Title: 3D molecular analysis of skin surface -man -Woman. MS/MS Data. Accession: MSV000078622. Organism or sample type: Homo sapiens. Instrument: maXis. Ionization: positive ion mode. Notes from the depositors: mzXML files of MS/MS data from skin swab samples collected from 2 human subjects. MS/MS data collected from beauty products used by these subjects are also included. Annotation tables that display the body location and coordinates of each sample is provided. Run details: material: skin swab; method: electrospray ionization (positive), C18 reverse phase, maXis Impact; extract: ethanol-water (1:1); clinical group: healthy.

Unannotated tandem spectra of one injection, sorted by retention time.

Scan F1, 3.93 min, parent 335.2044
151.1140, 72 / 194.1069, 63 / 197.0541, 61 / 235.1010, 63 / 243.1416, 76 / 265.0467, 66 / 269.0988, 72 / 272.3338, 94 / 296.0845, 72 / 333.2093, 100

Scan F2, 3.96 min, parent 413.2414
134.1151, 76 / 163.0436, 90 / 185.1194, 91 / 193.1266, 78 / 205.0903, 97 / 249.1139, 100 / 263.1224, 75 / 286.9752, 76 / 350.1448, 93 / 377.1870, 78

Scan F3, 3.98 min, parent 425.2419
177.1094, 32 / 184.9406, 36 / 205.1186, 30 / 209.0764, 35 / 224.1162, 35 / 333.1086, 29 / 348.1255, 34 / 422.3571, 30 / 423.1959, 44 / 423.2377, 100

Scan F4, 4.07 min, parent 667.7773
171.1125, 70 / 243.1526, 80 / 255.1527, 50 / 265.1647, 100 / 440.1485, 62 / 628.0858, 50 / 629.6229, 51 / 632.4723, 54 / 665.2225, 56 / 665.3347, 58

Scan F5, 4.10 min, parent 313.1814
98.9763, 30 / 126.9650, 32 / 135.0871, 42 / 139.0055, 32 / 179.9173, 31 / 194.0763, 35 / 212.2010, 100 / 239.2505, 37 / 251.1471, 33 / 277.2158, 42

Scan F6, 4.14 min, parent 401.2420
154.9789, 70 / 157.0944, 65 / 233.9549, 100 / 252.1477, 67 / 290.1900, 70 / 293.1740, 68 / 311.2338, 80 / 353.1039, 68 / 391.1696, 74 / 398.7193, 75

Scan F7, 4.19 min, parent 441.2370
102.0647, 75 / 126.9850, 100 / 184.0782, 92 / 194.0872, 71 / 217.1258, 78 / 277.1588, 87 / 339.2235, 89 / 341.2240, 73 / 369.2057, 94 / 419.2911, 75

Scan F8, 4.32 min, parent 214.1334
141.0660, 69 / 167.0780, 93 / 174.9892, 69 / 189.1017, 81 / 190.9836, 59 / 192.9882, 98 / 195.1200, 83 / 199.1322, 100

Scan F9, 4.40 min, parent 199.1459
125.0954, 100 / 126.0986, 14 / 155.9639, 30 / 156.0310, 17 / 157.1092, 30 / 183.9770, 4

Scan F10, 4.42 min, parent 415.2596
125.0950, 38 / 134.1541, 40 / 148.0508, 41 / 159.8021, 40 / 224.2532, 39 / 227.1284, 42 / 264.1108, 39 / 357.1387, 40 / 397.2262, 100 / 413.6826, 40

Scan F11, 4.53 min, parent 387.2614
129.0656, 100 / 147.0874, 95 / 161.0953, 75 / 163.0791, 76 / 183.8030, 73 / 212.9645, 78 / 259.2131, 83 / 282.2480, 81 / 352.1396, 83 / 368.2964, 75

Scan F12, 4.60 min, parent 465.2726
114.9636, 66 / 122.0534, 71 / 165.0904, 76 / 243.0949, 66 / 285.0399, 71 / 339.6674, 69 / 369.1907, 71 / 429.2725, 84 / 462.2618, 82 / 463.2608, 100

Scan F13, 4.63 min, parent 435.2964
151.1114, 91 / 155.1028, 78 / 161.0549, 76 / 167.1577, 79 / 211.1530, 76 / 329.1867, 72 / 336.1592, 72 / 381.2169, 76 / 433.2568, 100 / 433.2947, 73

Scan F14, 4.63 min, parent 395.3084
149.0926, 70 / 253.0997, 81 / 285.1474, 64 / 293.1467, 64 / 334.2100, 64 / 335.2222, 66 / 349.1920, 68 / 374.1705, 70 / 377.2708, 100 / 392.1069, 63

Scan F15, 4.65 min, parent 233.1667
99.0396, 63 / 164.9830, 68 / 171.1369, 79 / 176.0675, 64 / 188.0864, 100 / 191.1251, 87 / 200.1275, 77 / 216.9939, 71 / 231.1689, 68 / 231.2113, 76

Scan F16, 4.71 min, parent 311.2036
109.0605, 79 / 121.1011, 77 / 143.0132, 84 / 147.1237, 100 / 213.1360, 92 / 221.0346, 92 / 243.1104, 87 / 277.2057, 82 / 292.1255, 85 / 302.1313, 97

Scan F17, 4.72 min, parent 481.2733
190.1266, 84 / 204.0968, 100 / 207.1330, 76 / 235.1405, 84 / 265.0757, 87 / 269.1150, 84 / 293.1468, 94 / 363.7090, 100 / 398.0481, 78 / 479.3372, 84

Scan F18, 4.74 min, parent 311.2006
95.0485, 48 / 109.1104, 61 / 131.0036, 48 / 131.0856, 49 / 190.8571, 48 / 251.9549, 49 / 269.1737, 51 / 277.1924, 55 / 309.1694, 72 / 309.2049, 100

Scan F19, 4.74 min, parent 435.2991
80.8717, 36 / 121.1076, 42 / 251.1595, 41 / 266.1881, 37 / 339.1431, 34 / 342.0371, 37 / 415.1980, 36 / 417.2605, 48 / 423.1755, 36 / 433.2571, 100

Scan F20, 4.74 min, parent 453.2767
119.0860, 35 / 120.0565, 32 / 191.0716, 34 / 346.1642, 41 / 367.1326, 34 / 385.0967, 37 / 393.2702, 38 / 435.2842, 35 / 451.2238, 51 / 451.2735, 100

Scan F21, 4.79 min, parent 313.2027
135.0460, 57 / 163.1121, 51 / 187.1528, 51 / 191.0441, 55 / 229.0859, 63 / 247.1513, 58 / 253.1446, 55 / 282.1610, 62 / 298.7095, 73 / 311.2267, 100

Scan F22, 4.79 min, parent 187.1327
98.0656, 78 / 126.0159, 89 / 128.0998, 36 / 144.1123, 100 / 144.1888, 27 / 145.0000, 80 / 147.0560, 100 / 156.0485, 91 / 163.1121, 89 / 170.9950, 89

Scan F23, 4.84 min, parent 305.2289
113.0957, 89 / 125.0617, 100 / 242.0101, 85 / 259.2436, 64 / 285.1911, 82 / 286.1934, 69 / 287.1773, 82 / 302.3042, 75 / 303.1594, 75 / 303.3050, 75

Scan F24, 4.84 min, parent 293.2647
136.8971, 26 / 142.1251, 26 / 160.1363, 100 / 180.8793, 23 / 273.1815, 30 / 273.2168, 40 / 275.2234, 24 / 277.2017, 22 / 283.1347, 23 / 291.2791, 37

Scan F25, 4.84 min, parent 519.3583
207.0985, 41 / 215.0781, 38 / 316.2818, 33 / 359.2179, 32 / 361.0948, 48 / 428.2958, 35 / 490.2000, 40 / 499.2873, 34 / 517.2750, 100 / 517.3051, 50

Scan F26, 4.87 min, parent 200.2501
109.1021, 70 / 136.1229, 100 / 138.1036, 56 / 139.1204, 72 / 155.1102, 44 / 159.9632, 72

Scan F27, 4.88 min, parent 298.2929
95.0835, 17 / 98.0598, 21 / 137.0603, 17 / 224.2326, 17 / 229.1252, 18 / 248.2414, 18 / 269.1053, 21 / 280.2666, 100 / 281.2680, 30 / 283.1818, 20

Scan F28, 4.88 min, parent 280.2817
117.0642, 32 / 122.0556, 45 / 141.0684, 45 / 241.0237, 39 / 250.2566, 100 / 251.2543, 49 / 261.2020, 42 / 271.1429, 54 / 277.1727, 39 / 278.1709, 35

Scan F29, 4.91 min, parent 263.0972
159.0636, 90 / 161.1334, 73 / 179.1494, 81 / 182.0000, 68 / 187.1312, 73 / 213.0083, 77 / 218.0860, 69 / 235.0840, 100 / 243.1695, 68 / 261.1226, 84

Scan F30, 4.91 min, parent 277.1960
143.0347, 58 / 188.9678, 50 / 197.1519, 46 / 203.0152, 46 / 215.1746, 49 / 226.1828, 86 / 226.9646, 53 / 242.1125, 69 / 275.1225, 100 / 275.1720, 51

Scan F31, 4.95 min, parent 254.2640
94.1060, 98 / 131.0060, 100 / 140.9928, 73 / 163.0792, 80 / 181.0457, 80 / 185.0300, 85 / 209.1974, 75 / 212.1812, 85 / 224.2424, 85 / 252.1604, 82

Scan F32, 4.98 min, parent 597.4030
148.9421, 72 / 193.0851, 72 / 199.0536, 76 / 249.1484, 72 / 270.1280, 92 / 328.1551, 79 / 376.2059, 89 / 378.1886, 73 / 435.2553, 84 / 446.9999, 100

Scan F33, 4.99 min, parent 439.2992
107.0499, 45 / 123.0469, 35 / 203.0775, 32 / 209.1542, 35 / 227.1474, 35 / 285.1327, 44 / 361.9918, 37 / 383.2013, 35 / 416.2816, 42 / 437.2945, 100

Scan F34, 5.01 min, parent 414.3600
167.1114, 93 / 227.1263, 80 / 271.1133, 79 / 337.1049, 82 / 365.8906, 96 / 367.1783, 100 / 369.2042, 95 / 377.2502, 95 / 412.2310, 82 / 414.3642, 96

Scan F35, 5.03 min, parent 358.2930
159.0734, 38 / 184.9405, 39 / 204.8507, 37 / 225.1123, 41 / 241.1069, 38 / 291.1296, 38 / 297.2507, 54 / 341.2451, 100 / 356.2405, 36 / 356.2823, 40

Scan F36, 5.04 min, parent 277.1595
105.0333, 74 / 143.0964, 85 / 158.0285, 96 / 159.0509, 74 / 192.1128, 87 / 193.9680, 85 / 201.1366, 72 / 219.1244, 78 / 275.1152, 78 / 275.2707, 100

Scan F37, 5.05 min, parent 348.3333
183.1345, 56 / 202.8987, 57 / 222.1157, 66 / 228.1441, 60 / 271.1263, 82 / 278.8880, 57 / 288.1088, 63 / 299.7181, 60 / 300.1455, 77 / 330.3008, 100

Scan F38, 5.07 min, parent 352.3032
260.1255, 87 / 264.0948, 88 / 270.9888, 96 / 274.9803, 79 / 293.2047, 83 / 309.0784, 100 / 309.1379, 96 / 311.1158, 100 / 333.1880, 81 / 334.1591, 79

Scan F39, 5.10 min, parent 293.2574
83.8880, 28 / 142.1200, 26 / 160.1332, 100 / 160.9792, 27 / 200.9730, 29 / 202.9357, 29 / 233.1582, 30 / 237.0883, 27 / 248.1223, 31 / 274.2285, 32

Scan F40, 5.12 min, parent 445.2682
144.0623, 67 / 171.1390, 64 / 274.1496, 60 / 285.1711, 72 / 285.1946, 62 / 369.6958, 56 / 387.1734, 93 / 421.1764, 59 / 425.2557, 58 / 443.2427, 100

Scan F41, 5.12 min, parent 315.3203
150.1345, 33 / 186.0927, 40 / 227.2075, 38 / 254.2488, 100 / 256.2630, 38 / 275.1994, 48 / 281.1594, 33 / 281.2495, 38 / 297.2842, 35 / 300.2078, 35

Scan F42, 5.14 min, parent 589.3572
135.0802, 41 / 149.0612, 38 / 213.1115, 77 / 227.1268, 59 / 282.2818, 38 / 297.0099, 38 / 383.2072, 62 / 401.2205, 72 / 535.2737, 49 / 571.3145, 100

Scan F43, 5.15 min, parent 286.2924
116.1210, 24 / 205.2047, 26 / 225.1473, 28 / 233.1523, 22 / 235.2139, 28 / 240.2336, 21 / 245.0725, 22 / 268.2661, 100 / 270.2820, 21 / 284.1136, 22

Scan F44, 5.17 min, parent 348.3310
100.9861, 56 / 152.0990, 56 / 227.0547, 62 / 257.0570, 64 / 311.1289, 59 / 316.1687, 70 / 320.1585, 74 / 335.0478, 64 / 338.9641, 59 / 346.3167, 100

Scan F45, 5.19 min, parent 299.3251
77.9107, 42 / 79.9812, 32 / 109.0980, 39 / 182.1316, 37 / 239.0075, 62 / 241.0825, 36 / 280.2669, 100 / 281.2696, 35 / 282.2853, 92 / 283.2866, 58

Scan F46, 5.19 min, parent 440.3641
129.0568, 61 / 129.0794, 62 / 214.0872, 64 / 251.0873, 51 / 281.1662, 53 / 315.1927, 51 / 351.2519, 61 / 386.7939, 55 / 438.2791, 100 / 438.3625, 64

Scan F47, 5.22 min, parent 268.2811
95.0874, 44 / 96.9163, 46 / 133.1054, 55 / 163.1505, 57 / 194.1319, 54 / 211.0900, 57 / 238.2541, 100 / 242.0631, 53 / 250.2529, 50 / 251.2557, 77

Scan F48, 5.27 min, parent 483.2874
135.1195, 96 / 154.9890, 87 / 278.1345, 83 / 303.1805, 100 / 313.2244, 96 / 333.2034, 94 / 337.1271, 87 / 409.2429, 83 / 423.7615, 87 / 454.7752, 87

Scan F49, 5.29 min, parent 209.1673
108.0819, 55 / 121.0662, 67 / 125.9871, 62 / 135.1236, 62 / 142.0653, 92 / 149.1366, 67 / 168.9764, 67 / 175.1447, 77 / 179.0882, 100 / 190.8725, 8

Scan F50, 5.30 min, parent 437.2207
318.1746, 78 / 321.1475, 75 / 337.1455, 100 / 343.3343, 81 / 348.1075, 73 / 353.0893, 73 / 367.6671, 73 / 385.2729, 75 / 418.3470, 97 / 435.2733, 81

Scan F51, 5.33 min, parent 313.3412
112.9921, 16 / 123.1176, 13 / 128.0662, 18 / 154.0465, 13 / 190.1157, 15 / 203.1003, 13 / 268.2647, 100 / 269.2767, 35 / 275.9318, 14 / 279.2325, 13

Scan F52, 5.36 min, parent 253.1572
89.1105, 55 / 193.0963, 72 / 195.0980, 100 / 213.0752, 60 / 222.1042, 71 / 223.1226, 53 / 231.0573, 47 / 237.2296, 77 / 251.1296, 47 / 251.1633, 47

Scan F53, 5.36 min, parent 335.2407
205.0990, 53 / 230.1054, 66 / 244.8950, 48 / 254.1427, 73 / 262.0971, 56 / 275.2041, 100 / 295.1129, 66 / 314.1655, 64 / 319.1835, 52 / 333.1937, 54

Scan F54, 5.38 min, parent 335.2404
205.1304, 77 / 207.1246, 82 / 212.9852, 100 / 214.9821, 91 / 223.1018, 77 / 241.0208, 91 / 262.7354, 79 / 275.1590, 77 / 290.2107, 74 / 333.2907, 67

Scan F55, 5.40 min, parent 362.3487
137.0976, 33 / 159.1138, 31 / 278.1345, 32 / 308.2924, 29 / 314.6594, 29 / 321.8198, 31 / 326.2979, 49 / 327.3086, 31 / 344.3136, 100 / 345.3211, 49

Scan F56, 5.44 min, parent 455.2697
129.0500, 80 / 155.1055, 100 / 189.0691, 76 / 246.1609, 85 / 253.2330, 91 / 358.2685, 82 / 363.1895, 84 / 365.2746, 89 / 391.2527, 75 / 391.3787, 91

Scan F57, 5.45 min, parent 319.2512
184.9571, 31 / 234.9515, 31 / 263.2420, 29 / 273.2213, 26 / 277.0635, 32 / 282.2249, 28 / 283.2857, 27 / 301.2202, 100 / 317.2212, 31 / 317.3245, 62

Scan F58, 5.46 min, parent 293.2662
131.0881, 24 / 145.1032, 28 / 157.0122, 27 / 160.1343, 100 / 214.8245, 30 / 226.1110, 27 / 260.2157, 25 / 262.1067, 28 / 264.2018, 28 / 291.1979, 43

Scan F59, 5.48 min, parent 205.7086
112.0085, 72 / 135.1241, 83 / 166.0943, 100 / 187.0169, 32 / 189.0854, 78 / 204.1054, 72

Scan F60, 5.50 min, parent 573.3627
97.1064, 66 / 131.0902, 56 / 155.1078, 55 / 183.1346, 49 / 229.0499, 50 / 319.1513, 52 / 363.2310, 59 / 425.2579, 53 / 555.3226, 100 / 561.2348, 50

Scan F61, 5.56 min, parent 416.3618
109.1002, 98 / 119.0874, 100 / 130.0437, 50 / 147.1239, 49 / 150.0225, 50 / 211.1363, 52 / 229.1465, 57 / 313.3055, 57 / 398.2630, 51 / 414.3533, 72

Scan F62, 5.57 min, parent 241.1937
95.0932, 100 / 95.8866, 49 / 106.0722, 55 / 119.0036, 42 / 123.0802, 57 / 151.0822, 71 / 183.0863, 52 / 185.1141, 47 / 205.1931, 55 / 225.1904, 79

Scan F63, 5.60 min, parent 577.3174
233.1947, 19 / 267.1632, 20 / 311.1254, 100 / 312.1229, 23 / 344.1643, 34 / 401.2986, 20 / 574.3204, 21 / 575.3182, 29 / 575.3569, 38 / 577.3250, 29

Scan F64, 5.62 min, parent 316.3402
86.9928, 65 / 93.0721, 69 / 139.1157, 75 / 149.0586, 66 / 263.2288, 76 / 268.7885, 84 / 275.2114, 65 / 300.2904, 100 / 310.9881, 79 / 314.3072, 83

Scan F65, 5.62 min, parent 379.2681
122.1171, 34 / 151.0526, 35 / 209.0534, 38 / 233.1277, 32 / 257.0024, 34 / 267.1597, 33 / 341.1433, 33 / 350.1819, 32 / 356.2181, 41 / 377.2282, 100

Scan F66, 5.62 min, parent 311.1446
129.0702, 71 / 142.9361, 100 / 142.9608, 68 / 144.9383, 74 / 149.0950, 62 / 161.1004, 62 / 245.1875, 74 / 272.8823, 86 / 277.2222, 64 / 296.3001, 79

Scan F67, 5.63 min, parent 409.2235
135.0824, 31 / 138.0220, 32 / 151.1554, 35 / 164.1533, 34 / 183.0161, 41 / 241.0761, 30 / 284.9290, 30 / 293.8661, 42 / 305.2454, 29 / 407.2379, 100

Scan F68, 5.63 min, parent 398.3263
149.0576, 71 / 251.1564, 64 / 278.2171, 63 / 311.9820, 75 / 337.0464, 70 / 366.8542, 60 / 378.1768, 62 / 381.2725, 100 / 395.2380, 63 / 396.3148, 96

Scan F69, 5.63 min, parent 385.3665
116.0715, 34 / 159.0759, 34 / 343.1301, 38 / 344.1640, 36 / 365.1905, 38 / 369.2723, 100 / 370.2859, 51 / 371.2518, 34 / 376.2597, 35 / 383.2323, 33

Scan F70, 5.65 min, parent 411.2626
110.1063, 82 / 139.0265, 89 / 251.1658, 84 / 296.1699, 98 / 313.1607, 80 / 315.2419, 87 / 371.1778, 100 / 373.6549, 91 / 409.2061, 87 / 409.2989, 95

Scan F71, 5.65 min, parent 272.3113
158.9631, 75 / 193.8961, 100 / 224.7453, 100 / 229.2095, 75 / 240.1038, 68 / 243.1089, 79 / 244.0577, 91 / 248.8217, 89 / 252.2109, 81 / 265.2182, 68

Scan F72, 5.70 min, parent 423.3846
161.8896, 16 / 298.8028, 23 / 313.1469, 14 / 320.2929, 100 / 321.2960, 14 / 355.1414, 15 / 359.0486, 14 / 371.1743, 13 / 406.2332, 17 / 421.2592, 15

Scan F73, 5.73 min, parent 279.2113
101.0641, 65 / 119.0861, 67 / 135.1172, 77 / 156.1581, 82 / 165.0931, 65 / 176.9772, 84 / 181.1151, 74 / 185.1384, 67 / 204.8824, 100 / 217.1203, 70

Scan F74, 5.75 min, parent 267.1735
121.1033, 90 / 139.1088, 95 / 142.8134, 85 / 173.1357, 100 / 177.0036, 80 / 179.1467, 75 / 229.1915, 78 / 265.1287, 72 / 265.1494, 80 / 265.2313, 72

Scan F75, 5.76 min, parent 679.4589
149.0927, 59 / 163.0767, 77 / 287.1573, 61 / 320.1832, 55 / 329.2339, 66 / 491.3089, 58 / 564.6534, 68 / 614.3953, 58 / 663.2916, 53 / 677.3741, 100

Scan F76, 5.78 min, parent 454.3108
143.0917, 69 / 232.1200, 71 / 255.2325, 75 / 290.2374, 100 / 309.9992, 72 / 336.6702, 72 / 350.3048, 84 / 368.2124, 72 / 412.9101, 78 / 436.0692, 75

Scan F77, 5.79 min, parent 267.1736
91.0501, 30 / 136.1252, 30 / 159.0735, 50 / 209.1513, 33 / 215.1833, 33 / 233.1855, 30 / 244.1324, 28 / 250.3025, 38 / 251.2003, 100 / 265.1484, 42

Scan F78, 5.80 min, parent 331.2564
135.0050, 26 / 178.9975, 28 / 219.2070, 25 / 222.2493, 26 / 252.2078, 24 / 271.2031, 100 / 272.2078, 45 / 289.1104, 30 / 302.1729, 25 / 329.2627, 25

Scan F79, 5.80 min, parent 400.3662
134.0390, 29 / 236.0416, 26 / 256.1609, 29 / 281.2485, 100 / 316.1400, 26 / 343.2381, 33 / 359.1765, 50 / 388.0313, 28 / 390.2768, 29 / 398.3255, 83

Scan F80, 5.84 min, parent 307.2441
91.0539, 44 / 124.1066, 24 / 213.2310, 25 / 247.1171, 25 / 250.0192, 25 / 275.1421, 24 / 287.1942, 25 / 289.1841, 26 / 305.1566, 61 / 305.3033, 100

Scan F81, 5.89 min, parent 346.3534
255.2317, 22 / 289.1129, 26 / 289.1551, 40 / 292.3024, 23 / 310.3109, 72 / 311.3096, 21 / 327.1909, 23 / 328.3229, 100 / 329.3238, 36 / 344.3063, 25

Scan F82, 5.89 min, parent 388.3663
116.0672, 15 / 148.1780, 16 / 177.1677, 14 / 267.7586, 14 / 269.2478, 100 / 270.2529, 40 / 271.2491, 22 / 308.1730, 19 / 365.2209, 16 / 386.3283, 58

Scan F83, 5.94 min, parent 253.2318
95.0873, 40 / 95.9489, 44 / 109.0980, 36 / 139.1181, 33 / 163.1525, 41 / 167.1480, 34 / 188.1097, 34 / 205.1900, 41 / 219.2123, 100 / 237.2187, 83

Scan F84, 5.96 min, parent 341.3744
97.0672, 61 / 163.0767, 66 / 227.0935, 66 / 229.1916, 63 / 277.1231, 81 / 279.1922, 73 / 296.2961, 97 / 305.1588, 70 / 321.2310, 71 / 339.2497, 100

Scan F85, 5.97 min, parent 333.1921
131.0903, 17 / 166.1328, 14 / 217.1877, 16 / 243.1975, 16 / 253.2149, 100 / 254.2092, 26 / 271.2511, 15 / 313.1738, 25 / 314.1725, 17 / 331.1884, 36

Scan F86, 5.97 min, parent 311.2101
108.0260, 51 / 110.9747, 64 / 125.1330, 54 / 139.0994, 68 / 171.0160, 100 / 173.0022, 49 / 221.1916, 59 / 275.1984, 52 / 289.8648, 59 / 295.2291, 57

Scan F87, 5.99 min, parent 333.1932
116.0716, 31 / 239.2445, 41 / 253.2117, 100 / 254.2219, 44 / 289.1877, 45 / 313.1671, 43 / 313.1815, 32 / 313.1861, 37 / 315.0443, 32 / 322.6882, 40

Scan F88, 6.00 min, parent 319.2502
114.9552, 62 / 270.1183, 78 / 273.1866, 69 / 275.1852, 86 / 298.3076, 66 / 299.3119, 88 / 300.6770, 100 / 301.2122, 62 / 317.0751, 74 / 317.2098, 62

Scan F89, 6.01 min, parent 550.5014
132.1016, 61 / 165.0930, 66 / 171.1253, 86 / 185.1085, 70 / 268.9453, 61 / 453.2570, 66 / 527.9824, 63 / 535.2642, 70 / 547.3544, 100 / 548.3567, 80

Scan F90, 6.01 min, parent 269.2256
121.1011, 65 / 153.1265, 60 / 157.1219, 71 / 158.0937, 81 / 191.1708, 66 / 216.0190, 68 / 217.1969, 82 / 251.1880, 66 / 267.1111, 71 / 267.1590, 100

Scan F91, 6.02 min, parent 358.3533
111.0480, 80 / 187.9187, 54 / 227.1894, 54 / 251.1534, 56 / 269.2491, 100 / 296.2968, 61 / 315.1904, 61 / 331.1902, 56 / 338.3440, 76 / 351.1920, 60

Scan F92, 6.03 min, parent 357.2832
225.1543, 54 / 269.2472, 80 / 275.2841, 58 / 296.2918, 100 / 297.2943, 75 / 338.3493, 80 / 340.3170, 59 / 355.0763, 53 / 355.1532, 98 / 355.3726, 59

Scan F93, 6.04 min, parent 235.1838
119.0209, 77 / 121.0945, 72 / 128.9866, 85 / 147.0803, 83 / 177.9925, 89 / 189.8934, 100 / 192.1046, 81 / 195.0228, 74 / 216.0775, 66 / 219.2159, 62

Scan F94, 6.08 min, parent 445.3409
84.8935, 82 / 173.0807, 87 / 339.3539, 81 / 357.1393, 73 / 369.2713, 82 / 384.1799, 76 / 405.0948, 74 / 427.2178, 82 / 432.0563, 100 / 443.2173, 77

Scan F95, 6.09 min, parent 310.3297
141.9420, 88 / 158.9858, 90 / 161.9298, 100 / 169.8807, 94 / 207.1703, 84 / 209.1572, 88 / 225.1365, 98 / 251.0904, 90 / 252.1984, 90 / 278.0382, 90

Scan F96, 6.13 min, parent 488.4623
236.1521, 78 / 238.9706, 44 / 239.1798, 51 / 276.1633, 45 / 287.1675, 46 / 361.7271, 47 / 365.1418, 92 / 400.1953, 44 / 486.3871, 100 / 486.7743, 49

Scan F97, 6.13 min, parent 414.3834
129.0884, 49 / 165.0931, 53 / 172.9996, 49 / 251.1188, 55 / 286.0995, 59 / 295.1505, 46 / 295.2649, 100 / 371.1679, 78 / 385.1791, 47 / 412.3307, 47

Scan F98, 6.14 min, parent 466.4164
97.1005, 94 / 142.9562, 100 / 175.0947, 87 / 177.9899, 83 / 293.2015, 85 / 314.2007, 89 / 377.2104, 96 / 409.7624, 100 / 463.0284, 94 / 463.4138, 87

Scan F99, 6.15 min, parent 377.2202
189.9922, 7 / 196.9228, 8 / 202.1484, 6 / 213.1825, 6 / 258.1651, 6 / 268.7137, 6 / 272.9975, 9 / 283.3459, 6 / 297.2412, 100 / 298.2453, 26

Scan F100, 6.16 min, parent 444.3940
185.0815, 15 / 222.0536, 14 / 253.2201, 15 / 290.1460, 14 / 319.2188, 17 / 382.3642, 31 / 383.1740, 16 / 388.8707, 21 / 397.2267, 15 / 444.4001, 100
